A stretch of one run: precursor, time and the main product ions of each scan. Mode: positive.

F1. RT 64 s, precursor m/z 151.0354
#m/z;相対強度
66.019;45.0
67.020;6.0
68.017;4.7
68.982;78.1
69.983;12.1
70.980;9.5
82.014;21.2
86.993;16.4
96.988;14.1
110.009;100.0
111.011;14.6
112.006;12.2
114.988;6.0
128.019;30.4
129.021;5.3

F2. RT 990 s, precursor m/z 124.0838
#m/z;相対強度
83.060;4.9
122.096;22.3
124.087;100.0

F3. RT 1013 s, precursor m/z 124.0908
#m/z;相対強度
83.060;7.2
84.960;4.9
122.097;19.5
124.087;100.0

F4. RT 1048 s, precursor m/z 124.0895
#m/z;相対強度
83.060;5.4
122.097;25.8
124.087;100.0

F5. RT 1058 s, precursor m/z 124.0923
#m/z;相対強度
122.096;100.0

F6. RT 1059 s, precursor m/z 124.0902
#m/z;相対強度
83.060;6.7
84.959;5.1
122.096;23.6
124.087;100.0

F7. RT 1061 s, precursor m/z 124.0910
#m/z;相対強度
83.060;5.3
122.097;20.3
124.087;100.0

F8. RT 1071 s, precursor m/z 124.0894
#m/z;相対強度
83.060;4.2
122.096;18.4
124.087;100.0

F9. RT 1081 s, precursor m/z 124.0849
#m/z;相対強度
83.060;4.6
122.096;22.4
124.087;100.0

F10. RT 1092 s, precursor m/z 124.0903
#m/z;相対強度
83.061;4.2
122.097;26.4
124.087;100.0

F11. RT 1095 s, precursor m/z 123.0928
#m/z;相対強度
83.060;16.9
106.066;9.8
107.073;9.2
123.092;100.0

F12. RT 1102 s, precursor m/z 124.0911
#m/z;相対強度
83.060;16.2
122.097;100.0

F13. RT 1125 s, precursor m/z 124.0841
#m/z;相対強度
83.060;6.0
122.097;44.9
124.087;100.0

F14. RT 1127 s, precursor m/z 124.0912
#m/z;相対強度
83.060;18.8
122.097;100.0

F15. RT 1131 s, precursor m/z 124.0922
#m/z;相対強度
82.065;15.9
83.060;20.9
122.097;100.0

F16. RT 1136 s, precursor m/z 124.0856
#m/z;相対強度
83.060;6.3
122.097;24.7
124.087;100.0

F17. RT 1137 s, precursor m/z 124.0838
#m/z;相対強度
83.060;5.6
122.097;22.1
124.087;100.0

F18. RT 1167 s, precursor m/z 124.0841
#m/z;相対強度
83.060;4.9
122.096;25.0
124.087;100.0

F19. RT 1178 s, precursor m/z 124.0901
#m/z;相対強度
83.061;5.5
122.097;22.8
124.087;100.0

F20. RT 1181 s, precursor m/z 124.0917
#m/z;相対強度
79.054;11.6
83.060;16.5
122.096;100.0

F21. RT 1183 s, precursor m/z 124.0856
#m/z;相対強度
83.060;4.7
106.065;3.1
122.097;24.9
124.087;100.0

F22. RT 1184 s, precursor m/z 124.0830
#m/z;相対強度
83.060;5.6
106.066;2.7
122.096;31.5
124.087;100.0

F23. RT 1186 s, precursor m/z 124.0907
#m/z;相対強度
83.060;6.0
122.096;32.0
124.087;100.0

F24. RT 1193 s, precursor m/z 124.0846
#m/z;相対強度
79.054;2.7
83.060;6.1
122.097;28.6
124.087;100.0

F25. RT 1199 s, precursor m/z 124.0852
#m/z;相対強度
77.039;3.5
83.060;8.5
122.096;32.4
124.087;100.0

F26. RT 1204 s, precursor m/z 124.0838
#m/z;相対強度
79.054;2.5
83.060;6.5
122.097;30.9
124.087;100.0

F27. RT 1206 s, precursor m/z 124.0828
#m/z;相対強度
83.060;18.0
122.097;100.0

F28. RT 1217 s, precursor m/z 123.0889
#m/z;相対強度
77.038;7.0
79.053;8.1
83.060;5.9
106.065;7.0
121.088;6.5
123.092;100.0

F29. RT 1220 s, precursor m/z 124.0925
#m/z;相対強度
79.054;8.3
83.061;12.6
122.097;100.0

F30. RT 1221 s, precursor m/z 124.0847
#m/z;相対強度
83.060;4.9
122.097;32.5
124.087;100.0

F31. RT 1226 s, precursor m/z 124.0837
#m/z;相対強度
82.065;2.4
83.060;5.3
106.065;2.5
122.096;28.0
124.087;100.0

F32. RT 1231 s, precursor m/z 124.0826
#m/z;相対強度
83.060;15.8
106.064;7.2
122.096;100.0

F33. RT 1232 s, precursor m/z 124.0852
#m/z;相対強度
83.060;4.8
106.065;4.3
122.096;33.8
124.087;100.0

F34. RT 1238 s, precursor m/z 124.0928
#m/z;相対強度
83.060;9.0
122.097;100.0

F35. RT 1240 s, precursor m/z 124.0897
#m/z;相対強度
83.060;5.7
106.066;2.5
122.096;32.1
124.087;100.0

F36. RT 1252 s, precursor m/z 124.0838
#m/z;相対強度
79.054;2.0
83.061;6.5
106.065;3.4
122.097;32.5
124.087;100.0

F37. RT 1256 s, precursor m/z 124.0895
#m/z;相対強度
79.054;3.5
83.060;7.4
122.097;32.4
124.087;100.0

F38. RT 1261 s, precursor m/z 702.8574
#m/z;相対強度
90.977;39.0
158.963;7.5
226.952;100.0
294.939;9.3
362.926;22.7
430.913;5.0

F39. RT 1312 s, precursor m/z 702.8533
#m/z;相対強度
90.977;35.0
158.965;7.0
226.952;100.0
227.955;4.9
294.939;6.6
362.927;23.3
430.914;9.0

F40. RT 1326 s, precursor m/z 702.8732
#m/z;相対強度
90.977;31.0
158.963;7.3
226.952;100.0
227.954;4.6
294.939;10.3
362.927;24.3
430.914;8.3

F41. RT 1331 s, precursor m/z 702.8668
#m/z;相対強度
90.976;37.8
158.964;8.9
226.952;100.0
294.939;9.9
362.926;27.9
430.912;6.3

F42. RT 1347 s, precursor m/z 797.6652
#m/z;相対強度
90.976;4.5
226.953;6.7
797.663;100.0

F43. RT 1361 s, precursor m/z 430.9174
#m/z;相対強度
90.977;62.0
158.964;77.8
226.952;100.0
227.955;4.7
429.319;26.0

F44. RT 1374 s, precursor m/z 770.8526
#m/z;相対強度
90.977;40.4
158.965;9.8
226.952;100.0
294.938;13.6
362.926;41.1
430.914;20.5

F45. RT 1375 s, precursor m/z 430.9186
#m/z;相対強度
90.977;63.8
158.964;76.9
226.952;100.0
429.319;22.9

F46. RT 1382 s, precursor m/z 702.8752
#m/z;相対強度
90.977;36.0
158.965;8.3
226.952;100.0
294.940;9.3
362.926;31.3
430.914;10.4

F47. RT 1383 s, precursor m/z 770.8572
#m/z;相対強度
90.977;49.7
158.965;13.0
226.952;100.0
227.955;5.1
294.940;9.8
362.927;42.6
430.914;19.5

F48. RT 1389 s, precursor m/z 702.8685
#m/z;相対強度
90.977;34.1
158.964;7.7
226.952;100.0
294.939;10.3
362.927;30.0
430.912;7.1

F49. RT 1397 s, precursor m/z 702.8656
#m/z;相対強度
90.977;28.8
158.965;6.6
226.952;100.0
294.939;9.3
362.926;22.2
430.913;7.3

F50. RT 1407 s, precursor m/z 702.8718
#m/z;相対強度
90.977;31.0
158.965;7.3
226.952;100.0
227.955;5.3
294.939;10.3
362.927;25.3
430.914;8.9

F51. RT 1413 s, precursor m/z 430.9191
#m/z;相対強度
90.977;64.6
158.964;84.2
226.952;100.0
429.318;28.3

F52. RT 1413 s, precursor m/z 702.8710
#m/z;相対強度
90.977;38.6
158.964;8.4
226.952;100.0
294.940;7.9
362.927;25.3
430.914;7.2

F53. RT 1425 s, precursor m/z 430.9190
#m/z;相対強度
90.977;57.4
158.964;73.7
226.952;100.0
429.318;21.6

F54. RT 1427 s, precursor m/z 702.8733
#m/z;相対強度
90.977;36.1
158.965;7.8
226.952;100.0
294.939;9.3
362.926;24.9
430.915;8.6

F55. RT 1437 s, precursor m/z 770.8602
#m/z;相対強度
90.977;44.6
158.964;9.7
226.952;100.0
227.955;4.4
294.939;10.3
362.926;35.5
430.913;20.4

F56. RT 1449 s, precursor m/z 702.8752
#m/z;相対強度
90.977;35.2
158.965;8.0
226.952;100.0
227.956;4.4
294.939;7.3
362.927;22.1
430.914;6.9

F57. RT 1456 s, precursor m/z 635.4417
#m/z;相対強度
90.977;24.0
158.964;10.3
226.951;100.0
294.940;4.2
362.926;10.9
635.442;5.4

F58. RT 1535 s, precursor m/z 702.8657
#m/z;相対強度
90.977;33.0
158.964;7.1
226.951;100.0
294.940;5.8
362.926;16.9
430.914;4.8

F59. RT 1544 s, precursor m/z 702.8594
#m/z;相対強度
90.977;31.1
158.964;4.7
226.952;100.0
294.938;9.2
362.926;17.3
430.914;6.3

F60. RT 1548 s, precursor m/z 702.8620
#m/z;相対強度
90.977;31.5
158.964;5.5
226.952;100.0
294.940;7.6
362.927;22.8
430.911;4.3

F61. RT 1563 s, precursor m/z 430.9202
#m/z;相対強度
90.977;74.4
158.965;82.6
226.952;100.0
227.956;4.9
429.319;35.0

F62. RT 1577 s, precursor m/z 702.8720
#m/z;相対強度
90.977;34.4
158.965;6.2
226.952;100.0
227.956;5.2
294.940;10.4
362.927;23.7
430.916;6.7

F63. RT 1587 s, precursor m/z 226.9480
#m/z;相対強度
90.977;100.0
158.964;10.2

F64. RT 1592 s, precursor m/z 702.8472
#m/z;相対強度
90.976;25.3
158.964;8.9
226.952;100.0
294.939;8.3
362.927;21.5
430.913;6.2

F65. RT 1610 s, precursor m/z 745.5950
#m/z;相対強度
90.977;4.0
226.951;5.0
265.962;5.6
745.595;100.0

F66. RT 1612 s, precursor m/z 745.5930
#m/z;相対強度
226.952;6.6
265.963;3.8
745.594;100.0

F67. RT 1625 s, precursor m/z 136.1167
#m/z;相対強度
77.038;59.9
79.054;49.7
106.065;37.2
120.081;96.1
121.089;100.0
134.097;62.6

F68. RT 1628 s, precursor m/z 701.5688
#m/z;相対強度
90.977;29.1
158.964;5.3
226.952;100.0
294.941;8.4
362.926;19.0
430.914;6.1
701.570;22.8

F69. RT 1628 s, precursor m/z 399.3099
#m/z;相対強度
90.977;8.4
129.988;29.7
197.976;9.5
399.308;100.0

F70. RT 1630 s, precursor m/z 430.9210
#m/z;相対強度
90.977;66.7
158.964;85.1
226.951;100.0
227.955;4.6
429.319;31.2

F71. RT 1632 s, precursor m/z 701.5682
#m/z;相対強度
90.977;30.7
158.965;9.1
226.952;100.0
294.940;11.1
362.926;17.8
430.915;6.4
701.568;58.8

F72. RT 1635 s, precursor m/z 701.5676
#m/z;相対強度
90.977;35.4
158.964;8.4
226.951;100.0
227.956;4.5
294.939;11.3
362.926;23.7
430.915;7.1
701.568;61.5

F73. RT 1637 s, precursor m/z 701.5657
#m/z;相対強度
90.976;27.9
158.964;6.1
226.952;100.0
294.938;11.5
362.927;19.5
430.915;5.5
701.568;46.5

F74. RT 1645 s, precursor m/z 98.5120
#m/z;相対強度
55.934;14.4
57.935;15.8
59.930;4.4
68.993;9.9
72.937;48.8
77.998;59.9
78.999;13.2
79.997;6.8
81.937;25.9
82.996;20.9
83.996;5.7
86.006;5.1
87.004;100.0
88.004;26.3
89.002;11.8
96.009;20.7
97.000;4.6
97.009;27.5

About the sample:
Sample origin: Pseudo-nitzschia multistriata
Instrument: Bruker Daltonics maXis series
Medium: artificial sea water
Material: cell pellet endo-metabolites
Title: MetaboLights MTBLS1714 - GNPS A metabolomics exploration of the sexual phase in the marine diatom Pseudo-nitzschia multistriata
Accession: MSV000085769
